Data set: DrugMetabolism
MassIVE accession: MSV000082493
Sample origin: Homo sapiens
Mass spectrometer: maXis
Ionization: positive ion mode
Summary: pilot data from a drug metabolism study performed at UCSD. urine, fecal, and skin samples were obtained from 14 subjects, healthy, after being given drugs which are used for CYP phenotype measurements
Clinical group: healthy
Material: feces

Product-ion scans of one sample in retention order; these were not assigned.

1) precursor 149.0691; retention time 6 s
<moz>86.003 95.045 105.027 130.004 130.932 132.003</moz>
<intensity>25 39 100 46 26 51</intensity>

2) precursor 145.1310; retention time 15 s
<moz>81.023 84.956 85.025 86.093 94.056 97.026 99.042 100.076 116.982 128.103 130.136 145.131</moz>
<intensity>3 4 12 10 6 5 6 11 3 33 4 100</intensity>

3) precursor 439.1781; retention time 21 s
<moz>105.029 185.040 231.083 232.089 233.078 234.032 257.124 293.078 334.097 337.092 349.104 350.019 359.001 421.138</moz>
<intensity>6 8 100 9 13 6 6 8 9 7 7 7 7 10</intensity>

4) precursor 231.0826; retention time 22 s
<moz>100.069 141.086 146.959 148.993 160.957 161.012 184.047 186.131 198.074 200.054 212.042 215.098 218.069 231.083</moz>
<intensity>3 3 3 4 3 5 3 4 3 5 4 3 3 100</intensity>

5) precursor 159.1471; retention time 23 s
<moz>86.054 86.092 106.990 107.013 111.945 124.999 126.023 128.948 135.942 141.958 142.120 143.126 157.048 159.148</moz>
<intensity>1 11 6 3 1 4 2 4 1 1 22 2 2 100</intensity>

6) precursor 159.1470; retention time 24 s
<moz>86.090 87.097 106.990 119.955 124.996 141.945 142.098 142.119 159.147</moz>
<intensity>4 4 6 3 11 3 4 16 100</intensity>

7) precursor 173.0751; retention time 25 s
<moz>84.958 125.981 130.087 132.001 132.995 133.920 150.014 155.099 162.001 173.076</moz>
<intensity>16 5 6 14 7 5 8 14 16 100</intensity>

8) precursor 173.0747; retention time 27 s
<moz>120.978 126.933 130.084 145.011 146.993 147.961 149.930 150.017 154.963 163.040 173.076</moz>
<intensity>6 8 6 6 7 6 6 5 5 8 100</intensity>

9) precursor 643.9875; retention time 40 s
<moz>301.024 337.102 398.827 453.384 456.002 475.842 487.196 491.455 505.874 572.990 602.013 622.939 641.005 641.474</moz>
<intensity>25 18 18 32 20 33 17 25 28 19 24 17 100 27</intensity>

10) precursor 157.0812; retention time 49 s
<moz>89.098 106.987 128.949 132.951 133.979 134.983 136.023 138.966 139.071 142.971 146.957 157.082</moz>
<intensity>12 17 5 6 10 10 9 9 8 6 12 100</intensity>

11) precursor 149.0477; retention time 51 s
<moz>99.042 105.028 108.037 132.002</moz>
<intensity>62 100 64 71</intensity>

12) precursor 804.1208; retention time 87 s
<moz>183.099 184.099 391.075 391.922 446.422 493.072 527.123 543.555 567.298 638.735 644.011 657.343 661.284 673.770</moz>
<intensity>100 15 5 7 5 7 5 7 5 5 15 7 5 5</intensity>

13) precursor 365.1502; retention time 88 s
<moz>137.050 167.067 220.996 225.083 249.139 251.048 286.065 319.286 327.183 337.068 351.048 363.106</moz>
<intensity>77 67 100 67 63 77 87 87 60 67 70 73</intensity>

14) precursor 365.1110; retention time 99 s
<moz>187.919 214.051 242.863 243.094 251.166 262.952 278.890 310.376 330.095 346.358 346.890 349.236</moz>
<intensity>32 36 54 100 35 62 25 51 32 33 29 35</intensity>

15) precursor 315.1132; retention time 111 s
<moz>105.030 149.057 150.063 256.966 275.189 311.011</moz>
<intensity>10 100 10 3 4 3</intensity>

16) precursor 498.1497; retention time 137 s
<moz>116.067 185.078 186.083 209.078 227.091 228.090 236.924 259.064 281.102 351.096 411.069 419.219 454.152 498.150</moz>
<intensity>21 100 33 43 20 21 19 19 28 24 21 25 21 75</intensity>

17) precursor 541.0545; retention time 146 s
<moz>156.008 181.045 271.031 271.122 272.016 272.040 273.028 338.117 392.484 423.075 437.049 438.018 446.651 538.273</moz>
<intensity>21 8 100 9 13 7 9 10 7 7 7 8 8 7</intensity>

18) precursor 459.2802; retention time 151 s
<moz>89.055 133.083 153.037 166.050 177.109 217.107 283.188 311.027 344.190 370.728 371.234 441.691 445.065 459.284</moz>
<intensity>29 100 7 6 20 6 9 6 11 8 7 7 7 57</intensity>

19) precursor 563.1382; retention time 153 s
<moz>173.021 249.067 269.143 337.109 346.183 358.022 363.874 387.137 414.254 447.056 462.414 483.093 527.162 563.137</moz>
<intensity>7 7 7 27 7 7 8 13 8 8 7 7 16 100</intensity>

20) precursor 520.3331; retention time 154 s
<moz>88.034 133.082 159.999 177.110 293.039 305.083 311.055 318.044 337.094 473.893 503.240 503.304 504.308 520.337</moz>
<intensity>12 23 11 18 13 12 11 14 11 13 12 100 29 78</intensity>

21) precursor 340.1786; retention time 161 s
<moz>86.090 105.032 113.023 172.141 207.056 216.984 240.082 256.096 270.096 297.105 323.175 337.105 338.110 340.178</moz>
<intensity>6 7 5 6 8 6 7 6 7 6 5 7 76 100</intensity>

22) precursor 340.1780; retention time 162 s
<moz>83.082 143.100 163.082 169.110 182.020 197.011 202.123 240.179 242.071 243.096 261.150 337.110 338.107 340.176</moz>
<intensity>5 4 6 5 5 7 5 4 4 4 4 5 100 40</intensity>

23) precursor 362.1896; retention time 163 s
<moz>89.054 132.960 163.047 173.129 204.073 215.868 242.888 253.972 285.044 293.134 345.979 351.201 360.230 362.190</moz>
<intensity>5 4 3 3 3 4 4 3 4 4 3 4 4 100</intensity>

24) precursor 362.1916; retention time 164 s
<moz>87.037 89.054 163.077 172.136 215.089 234.074 260.216 278.972 295.165 297.154 321.081 323.086 360.172 362.191</moz>
<intensity>7 6 13 6 6 6 5 7 6 6 6 7 5 100</intensity>

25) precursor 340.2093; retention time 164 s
<moz>101.059 105.029 133.082 133.104 151.038 163.069 177.109 201.016 234.030 235.017 265.126 323.145 337.095 338.110</moz>
<intensity>8 10 11 6 6 7 7 8 8 9 7 6 17 100</intensity>

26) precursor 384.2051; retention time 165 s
<moz>89.054 124.079 130.065 166.090 188.106 221.062 222.094 248.052 276.992 305.882 344.102 351.024 382.202 384.204</moz>
<intensity>5 4 3 3 4 4 4 4 4 5 3 4 6 100</intensity>

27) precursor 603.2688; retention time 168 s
<moz>227.058 245.069 263.076 415.164 416.168 433.170</moz>
<intensity>11 12 6 100 20 5</intensity>

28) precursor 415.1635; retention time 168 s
<moz>133.081 144.073 166.098 177.116 221.143 227.059 245.069 249.090 263.078 281.115 350.056 373.102 413.200 415.160</moz>
<intensity>16 6 5 5 7 19 63 6 58 5 5 6 8 100</intensity>

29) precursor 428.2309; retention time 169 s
<moz>144.080 166.091 188.093 225.094 255.069 296.863 299.064 334.093 372.192 377.110 402.152 425.729 426.231 428.228</moz>
<intensity>4 3 4 5 4 6 4 3 4 4 5 9 4 100</intensity>

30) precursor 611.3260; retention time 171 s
<moz>357.220 360.075 412.736 417.278 418.097 528.078 542.183 577.302 600.333 600.836 608.313 608.822 609.327 611.329</moz>
<intensity>8 7 8 7 9 7 8 7 14 11 24 9 18 100</intensity>

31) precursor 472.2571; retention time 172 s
<moz>120.066 166.091 210.116 232.122 264.045 286.137 337.103 355.185 374.127 461.269 469.256 470.248 470.311 472.256</moz>
<intensity>3 4 3 4 3 3 3 3 3 5 6 5 3 100</intensity>

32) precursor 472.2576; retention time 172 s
<moz>87.043 133.082 144.070 177.115 192.953 259.082 261.122 298.015 327.035 408.224 409.059 453.735 469.249 472.259</moz>
<intensity>6 10 7 6 6 6 6 6 6 6 10 7 11 100</intensity>

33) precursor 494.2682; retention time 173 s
<moz>147.114 166.081 177.108 181.047 188.104 251.044 254.150 285.007 362.866 411.020 426.497 470.230 491.263 494.274</moz>
<intensity>4 4 4 4 4 3 4 4 4 4 6 5 10 100</intensity>

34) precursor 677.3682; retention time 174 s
<moz>133.082 178.121 243.117 266.184 337.104 365.138 366.142 405.019 666.399 666.862 674.349 674.861 675.357 677.361</moz>
<intensity>4 4 5 4 18 30 9 6 6 7 15 17 6 100</intensity>

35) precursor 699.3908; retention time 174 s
<moz>133.081 177.106 283.170 367.233 415.254 423.926 509.929 577.166 587.853 599.928 644.027 696.375 696.884 697.414</moz>
<intensity>65 38 29 22 27 24 24 32 24 23 41 100 78 23</intensity>

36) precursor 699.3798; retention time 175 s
<moz>133.082 331.057 393.201 487.688 507.280 558.085 625.557 652.359 674.355 677.971 696.375 696.879 697.365 699.376</moz>
<intensity>7 4 4 5 6 6 4 5 5 5 10 11 8 100</intensity>

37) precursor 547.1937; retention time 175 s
<moz>233.078 337.104 338.109 339.108</moz>
<intensity>15 100 15 4</intensity>

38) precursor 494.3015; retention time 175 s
<moz>178.998 215.020 249.041 267.054 268.059 283.101 285.023 285.062 301.096 303.030 304.029 305.029 459.133 460.138</moz>
<intensity>8 7 11 39 9 7 36 30 20 100 9 24 71 7</intensity>

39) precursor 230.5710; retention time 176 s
<moz>105.030 106.034 145.014 149.058 150.061 160.988 163.025 179.001 181.039 197.011 207.052 208.057 215.020 225.063</moz>
<intensity>100 9 12 25 8 18 18 29 8 30 12 7 27 9</intensity>

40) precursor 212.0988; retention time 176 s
<moz>105.030 149.057 150.061</moz>
<intensity>32 100 10</intensity>

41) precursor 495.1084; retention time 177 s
<moz>133.085 160.991 179.001 233.074 249.042 267.054 285.021 285.066 287.025 303.031 305.025 311.085 459.131 460.147</moz>
<intensity>12 17 22 15 22 31 19 40 14 100 20 20 71 19</intensity>

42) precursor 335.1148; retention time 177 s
<moz>106.035 150.063 215.024 230.070 231.071 232.075 239.114 250.012 257.125 272.166 285.125 298.161 299.188 303.133</moz>
<intensity>4 4 5 100 7 6 4 3 4 4 6 3 4 4</intensity>

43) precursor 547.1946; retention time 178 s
<moz>233.075 337.104 338.108 339.107 545.290 545.622</moz>
<intensity>11 100 23 6 7 4</intensity>

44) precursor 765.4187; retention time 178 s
<moz>133.083 163.075 177.109 186.140 243.121 373.083 452.548 526.457 613.342 630.583 762.411 762.879 762.939 765.417</moz>
<intensity>16 7 10 7 9 7 8 7 6 10 22 10 10 100</intensity>

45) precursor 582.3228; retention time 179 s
<moz>149.058 155.098 167.085 210.115 325.724 480.279 523.267 561.960 567.019 567.288 571.836 575.562 579.849 582.325</moz>
<intensity>6 9 6 13 7 7 7 13 7 11 10 7 7 100</intensity>

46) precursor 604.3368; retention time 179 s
<moz>144.075 177.108 277.098 336.057 365.139 379.064 439.482 456.661 517.966 531.612 576.008 587.521 602.359 604.337</moz>
<intensity>13 14 10 11 11 9 9 9 9 9 10 10 11 100</intensity>

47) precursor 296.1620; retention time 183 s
<moz>105.027 124.073 125.055 125.083 126.087 164.065 167.092 215.019 224.089 227.146 267.063 285.062 285.160 296.166</moz>
<intensity>11 100 15 62 44 13 13 13 11 11 17 13 13 45</intensity>

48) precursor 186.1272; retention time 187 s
<moz>79.016 89.036 93.033 120.017 127.090 145.102 147.097 163.113 164.105 174.976 180.867 181.124 182.138 186.127</moz>
<intensity>8 7 11 10 18 40 8 100 8 8 9 31 9 35</intensity>

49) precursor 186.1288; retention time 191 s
<moz>91.053 114.961 117.963 127.090 128.093 145.103 146.110 163.112 163.939 164.122 168.096 172.993 181.123 186.128</moz>
<intensity>6 5 5 8 5 27 8 100 5 5 6 6 19 41</intensity>

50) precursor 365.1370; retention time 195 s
<moz>83.016 100.069 145.041 246.060 290.169 301.059 325.125 325.859 327.038 339.200 341.121 341.229 363.222 365.135</moz>
<intensity>3 5 3 3 6 4 3 3 4 3 3 4 3 100</intensity>

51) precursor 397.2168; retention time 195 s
<moz>114.067 125.093 133.080 149.063 178.998 212.106 226.122 236.043 272.091 272.129 273.131 337.108 360.112 395.198</moz>
<intensity>11 9 9 8 8 9 11 8 11 100 25 27 9 17</intensity>

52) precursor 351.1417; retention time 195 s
<moz>79.017 201.096 204.095 213.126 232.159 237.066 303.154 308.886 329.999 338.009 349.201 349.233 349.285 351.140</moz>
<intensity>20 43 22 23 40 23 30 23 23 21 50 22 20 100</intensity>

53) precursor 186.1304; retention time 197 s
<moz>84.956 89.039 97.097 105.030 117.974 122.906 127.090 131.969 145.010 145.102 163.114 165.121 177.978 186.128</moz>
<intensity>4 4 5 4 6 4 7 7 5 33 100 8 5 14</intensity>

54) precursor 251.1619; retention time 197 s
<moz>85.063 116.031 191.917 204.056 208.987 209.069 225.060 231.088 234.044 244.114 245.130 251.160</moz>
<intensity>5 3 5 5 3 5 4 3 7 5 4 100</intensity>

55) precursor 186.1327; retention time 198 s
<moz>77.001 84.957 103.051 111.103 127.089 129.088 145.101 163.002 163.113 163.936 177.008 181.006 181.124 181.951</moz>
<intensity>10 11 4 5 15 5 16 6 100 5 4 4 23 4</intensity>

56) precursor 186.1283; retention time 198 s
<moz>75.022 79.014 89.038 107.051 114.982 117.931 127.090 145.099 162.952 163.001 163.112 165.098 181.122 186.130</moz>
<intensity>5 5 6 5 7 6 21 7 5 7 100 7 43 13</intensity>

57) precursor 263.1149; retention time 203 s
<moz>261.109 263.112</moz>
<intensity>100 26</intensity>

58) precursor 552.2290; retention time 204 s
<moz>178.997 179.022 295.087 313.051 313.098 315.041 331.060 333.058 395.233 413.237 493.182 511.203 515.194 516.216</moz>
<intensity>15 13 21 28 19 14 100 40 14 11 13 16 59 11</intensity>

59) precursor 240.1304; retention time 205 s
<moz>105.029 117.088 123.041 163.073 164.076</moz>
<intensity>21 14 4 100 8</intensity>

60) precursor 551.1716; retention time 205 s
<moz>244.080 277.075 295.086 296.083 313.048 313.092 315.047 331.061 332.062 333.058 515.198 516.206 549.391 551.176</moz>
<intensity>9 10 49 8 21 35 8 100 36 17 79 36 8 31</intensity>

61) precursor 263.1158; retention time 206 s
<moz>261.109 263.113</moz>
<intensity>100 29</intensity>

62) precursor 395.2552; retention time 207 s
<moz>163.074 198.035 212.087 268.962 290.009 310.893 314.038 342.418 357.094 375.012 376.216 377.287 393.189 395.257</moz>
<intensity>2 3 2 3 3 2 2 4 3 3 3 3 3 100</intensity>

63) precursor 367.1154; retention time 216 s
<moz>179.104 180.109 183.136 189.124 217.073 243.083 247.898 252.211 255.116 271.105 277.148 351.183 365.137 365.233</moz>
<intensity>5 6 6 4 5 5 5 7 4 4 5 5 100 5</intensity>

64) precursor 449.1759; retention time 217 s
<moz>174.995 271.138 294.158 333.205 373.178 397.014 401.101 406.986 411.232 419.123 429.243 446.350 447.276 449.180</moz>
<intensity>7 5 6 5 4 4 6 5 5 5 5 5 11 100</intensity>

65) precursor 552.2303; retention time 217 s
<moz>395.224 396.228 413.239 414.236 431.246 493.195 511.206 512.209 513.207 529.214 530.216 531.224 547.226 548.224</moz>
<intensity>11 5 23 9 8 22 19 4 6 100 30 14 15 7</intensity>

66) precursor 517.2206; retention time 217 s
<moz>142.105 142.936 303.146 309.149 339.282 357.281 397.272 398.281 419.254 437.265 442.208 514.234 514.262 517.218</moz>
<intensity>7 56 7 10 9 8 26 8 8 8 9 9 8 100</intensity>

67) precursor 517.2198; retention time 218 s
<moz>83.075 142.935 144.092 149.058 183.051 233.200 348.249 399.173 434.124 446.767 473.790 487.550 514.368 517.216</moz>
<intensity>10 100 9 9 9 9 10 9 9 9 11 9 9 63</intensity>

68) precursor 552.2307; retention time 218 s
<moz>337.103 395.219 413.238 431.247 493.195 511.204 512.208 529.215 530.216 547.236 549.224 549.317 549.345 549.388</moz>
<intensity>10 10 11 5 16 10 15 100 13 14 7 6 6 9</intensity>

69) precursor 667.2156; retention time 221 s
<moz>314.102 337.102 338.107 351.212 352.064 353.099 354.105 355.117 365.141 623.341 627.082 648.731</moz>
<intensity>3 66 13 5 3 100 34 4 3 5 4 3</intensity>

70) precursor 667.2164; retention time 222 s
<moz>274.931 301.160 329.006 337.104 353.100 354.103 357.684 368.892 467.238 476.285 546.941 565.006 596.376 610.959</moz>
<intensity>6 6 7 95 100 20 6 7 6 7 6 6 7 7</intensity>

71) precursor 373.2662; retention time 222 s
<moz>107.085 139.953 149.055 245.152 255.112 293.171 317.992 339.147 340.004 340.230 348.727 355.264 356.270 360.010</moz>
<intensity>6 8 16 18 9 7 7 10 15 8 8 100 18 9</intensity>

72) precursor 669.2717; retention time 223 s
<moz>287.156 335.219 337.104 338.106 346.080 351.105 353.101 354.104 355.108 549.243 609.250 610.258 611.260 669.273</moz>
<intensity>5 6 100 21 5 5 98 25 8 8 19 12 7 60</intensity>

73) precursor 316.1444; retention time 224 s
<moz>105.012 105.030 109.058 124.073 149.057 150.060 180.099 204.042 240.048 242.040 258.953 259.144 286.269 290.126</moz>
<intensity>4 8 4 3 100 13 23 4 5 4 3 3 5 5</intensity>

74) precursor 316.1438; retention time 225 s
<moz>105.029 124.072 138.085 149.056 150.060 180.099 181.103 222.043 224.056 240.051 268.047 303.165 304.174 314.337</moz>
<intensity>7 13 5 100 5 64 15 16 6 10 6 23 6 18</intensity>

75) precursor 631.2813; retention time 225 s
<moz>180.097 293.090 303.170 304.175 329.125 337.129 347.131 348.134 365.135 366.136 401.138 506.204 509.217 631.281</moz>
<intensity>6 6 8 7 8 6 18 7 19 6 6 9 10 100</intensity>

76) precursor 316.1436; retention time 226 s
<moz>99.984 149.057 150.066 167.090 180.100 181.101 197.014 204.029 222.038 224.053 240.049 303.167 304.170 314.341</moz>
<intensity>4 100 11 4 91 8 4 12 9 5 8 13 9 19</intensity>

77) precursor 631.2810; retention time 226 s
<moz>180.105 329.117 330.108 347.128 357.289 365.135 377.130 401.132 428.231 508.154 508.220 510.169 592.223 631.281</moz>
<intensity>10 14 8 39 9 15 7 10 8 8 17 8 8 100</intensity>

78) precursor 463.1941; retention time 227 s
<moz>95.043 97.098 122.100 162.091 242.060 276.163 316.140 330.081 347.104 406.263 413.321 427.319 461.246 463.195</moz>
<intensity>5 6 7 7 7 6 6 6 6 6 8 6 14 100</intensity>

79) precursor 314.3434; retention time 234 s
<moz>105.033 139.036 149.058 150.059 161.140 216.109 217.163 218.136 223.169 251.203 254.078 267.042 279.227 314.341</moz>
<intensity>7 6 100 8 6 6 7 5 6 5 5 5 5 42</intensity>

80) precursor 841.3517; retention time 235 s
<moz>193.048 339.196 480.099 481.023 525.293 574.061 592.977 722.318 739.556 781.318 782.375 798.413 839.444 841.354</moz>
<intensity>9 13 8 7 7 7 7 7 8 19 9 8 8 100</intensity>

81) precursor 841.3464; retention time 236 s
<moz>373.284 386.654 391.265 399.210 408.090 541.246 717.109 721.279 781.330 782.327 795.122 820.185 838.351 841.349</moz>
<intensity>6 5 5 7 4 6 5 5 24 6 5 5 5 100</intensity>

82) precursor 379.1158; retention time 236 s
<moz>105.030 133.095 149.048 163.074 191.104 216.180 231.047 306.161 319.113 319.193 333.205 335.267 366.208 379.116</moz>
<intensity>9 7 6 6 4 7 7 6 7 6 4 11 11 100</intensity>

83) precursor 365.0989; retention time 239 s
<moz>105.031 119.084 181.007 195.078 199.000 217.178 237.048 237.180 251.131 270.996 307.114 348.156 348.193 365.100</moz>
<intensity>7 10 8 6 6 8 12 6 6 5 6 7 7 100</intensity>

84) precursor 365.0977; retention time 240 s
<moz>109.098 142.125 143.081 179.106 180.986 189.044 209.981 237.052 273.180 302.149 311.125 334.174 341.124 365.101</moz>
<intensity>13 13 18 13 29 8 8 8 8 10 17 11 7 100</intensity>

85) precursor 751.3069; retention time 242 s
<moz>261.111 382.149 433.245 437.193 438.197 441.230 442.054 451.077 454.742 536.036 550.615 610.457 747.957 748.855</moz>
<intensity>7 6 6 100 43 8 7 6 6 11 6 6 9 7</intensity>

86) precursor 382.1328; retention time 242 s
<moz>135.021 187.019 259.071 261.275 273.001 298.257 327.976 335.026 341.030 357.099 362.690 379.123 380.048 382.132</moz>
<intensity>20 13 18 16 22 15 21 15 13 12 18 13 13 100</intensity>

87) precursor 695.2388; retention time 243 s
<moz>149.071 237.159 307.045 326.253 337.111 381.130 382.137 442.171 449.683 501.872 540.066 657.388 691.892 692.395</moz>
<intensity>12 10 8 8 19 100 46 9 7 7 7 7 7 9</intensity>

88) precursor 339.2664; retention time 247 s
<moz>321.255 337.105 337.241 339.271</moz>
<intensity>12 100 9 21</intensity>

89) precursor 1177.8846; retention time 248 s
<moz>339.266 357.279 358.282 359.285 375.289 376.293 393.302 767.581 785.592 786.596 787.600 788.603</moz>
<intensity>4 85 23 3 22 6 3 6 100 51 13 3</intensity>

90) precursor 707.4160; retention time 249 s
<moz>149.057 150.060 315.122 409.050</moz>
<intensity>100 13 15 3</intensity>

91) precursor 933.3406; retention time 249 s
<moz>451.037 469.047 619.224 620.229 621.227 637.235</moz>
<intensity>3 7 100 31 11 6</intensity>
